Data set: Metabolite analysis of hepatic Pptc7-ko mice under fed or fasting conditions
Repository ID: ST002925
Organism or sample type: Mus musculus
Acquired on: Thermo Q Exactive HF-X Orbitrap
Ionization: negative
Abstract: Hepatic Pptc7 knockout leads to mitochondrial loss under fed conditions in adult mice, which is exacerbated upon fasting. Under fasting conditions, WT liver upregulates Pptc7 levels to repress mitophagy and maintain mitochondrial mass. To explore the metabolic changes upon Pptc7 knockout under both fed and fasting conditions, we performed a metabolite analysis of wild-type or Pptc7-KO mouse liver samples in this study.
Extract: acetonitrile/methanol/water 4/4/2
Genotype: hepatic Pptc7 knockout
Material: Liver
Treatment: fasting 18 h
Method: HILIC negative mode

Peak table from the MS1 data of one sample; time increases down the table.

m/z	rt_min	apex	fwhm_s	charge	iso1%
145.0133	4.91	1.7e6	73	-	-
233.0298	4.92	3.6e6	159	-	-
99.0077	4.94	6.1e6	90	-	-
208.0643	4.94	1.8e6	21	-	-
83.0128	4.97	1.0e6	89	-	-
347.0252	4.98	1.4e6	40	1	17
144.0009	4.98	1.3e6	50	-	-
312.1120	4.99	2.6e6	20	-	-
91.0291	4.99	1.1e6	5	-	-
135.9700	5.02	2.8e6	16	-	-
103.0199	5.04	6.9e5	17	-	-
79.9563	5.06	1.0e6	16	-	-
91.0291	5.08	1.1e6	11	-	-
135.9700	5.09	2.9e6	4	-	-
116.0244	5.09	1.8e6	36	-	-
79.9563	5.12	9.7e5	4	-	-
166.1545	5.12	6.7e5	8	-	-
134.0462	5.18	1.4e6	58	-	-
79.9563	5.18	1.1e6	4	-	-
106.9798	5.18	9.4e5	51	-	-
167.0164	5.18	8.4e5	16	-	-
167.0203	5.18	5.7e6	41	1	19
250.9952	5.18	1.1e6	39	-	-
267.1083	5.19	2.3e6	28	1	14
223.0274	5.20	1.9e6	17	-	-
116.0244	5.20	1.6e6	3	-	-
167.0164	5.22	8.1e5	4	-	-
79.9562	5.23	1.0e6	3	-	-
301.0049	5.24	3.0e6	17	-	-
91.0290	5.24	1.1e6	4	-	-
206.0663	5.25	2.5e6	19	1	7
116.0244	5.25	1.6e6	10	-	-
199.0371	5.25	9.5e5	18	-	-
135.9700	5.26	2.8e6	34	-	-
226.0563	5.26	2.0e6	17	-	-
315.1744	5.26	9.3e5	21	-	-
163.0603	5.27	5.5e6	18	1	7
168.0128	5.29	5.8e6	41	-	-
165.8777	5.31	1.3e6	12	-	-
79.9563	5.31	1.1e6	4	-	-
248.0206	5.31	8.9e5	37	-	-
167.0164	5.32	8.6e5	4	-	-
166.1544	5.34	9.9e5	10	-	-
165.9789	5.34	6.6e5	10	-	-
119.9750	5.36	1.7e6	35	-	-
167.0165	5.37	8.6e5	11	-	-
116.0243	5.41	1.6e6	3	-	-
192.0658	5.42	1.2e6	69	-	-
244.8968	5.44	2.3e6	74	-	-
116.9334	5.45	1.6e6	17	-	-
91.0291	5.55	1.1e6	7	-	-
124.0006	5.56	2.0e6	120	-	-
79.9563	5.57	8.0e5	16	-	-
85.0033	5.58	2.2e6	39	-	-
116.0244	5.58	1.7e6	14	-	-
123.9010	5.62	1.2e6	42	-	-
134.0462	5.69	1.2e6	127	-	-
91.0291	5.69	1.2e6	8	-	-
162.9390	5.69	1.2e6	274	-	-
135.9700	5.70	2.8e6	10	-	-
723.4788	5.74	1.8e6	38	-	-
119.9750	5.76	1.5e6	41	-	-
87.0077	5.76	1.4e6	50	-	-
177.0396	5.77	2.3e6	17	-	-
85.0033	5.77	2.2e6	4	-	-
116.0244	5.77	1.9e6	16	-	-
91.0291	5.77	1.2e6	5	-	-
116.9334	5.78	1.7e6	6	-	-
215.0225	5.79	1.6e6	55	-	-
516.2807	5.81	1.2e6	5	-	-
723.9805	5.82	1.6e6	28	-	-
596.2875	5.82	1.5e6	59	1	30
746.5131	5.82	1.3e6	18	1	46
724.4844	5.85	1.3e6	38	-	-
85.0033	5.91	2.1e6	14	-	-
135.9700	5.92	2.9e6	13	-	-
91.0291	5.95	1.2e6	16	-	-
722.5129	5.96	1.3e6	24	1	49
84.9501	5.98	3.5e6	66	-	-
516.2884	5.98	1.5e6	44	-	-
151.0252	5.99	1.2e6	34	-	-
199.9960	6.00	1.0e6	61	-	-
116.0244	6.02	1.8e6	6	-	-
85.0033	6.05	1.9e6	3	-	-
158.0813	6.08	3.7e6	81	1	9
116.9334	6.08	1.5e6	5	-	-
85.0033	6.09	2.3e6	35	-	-
116.0243	6.09	1.8e6	3	-	-
485.2822	6.09	1.3e6	78	-	-
786.5078	6.09	1.2e6	23	1	53
870.5266	6.09	6.3e5	17	-	-
724.9869	6.12	7.7e5	34	-	-
379.2519	6.12	6.8e5	45	-	-
379.2124	6.13	6.1e5	65	-	-
846.5226	6.17	6.6e5	27	-	-
123.9010	6.18	1.2e6	34	-	-
190.0536	6.18	1.1e6	23	-	-
872.5415	6.19	6.1e5	18	-	-
848.5408	6.27	1.1e6	27	-	-
116.9275	6.27	3.4e6	14	-	-
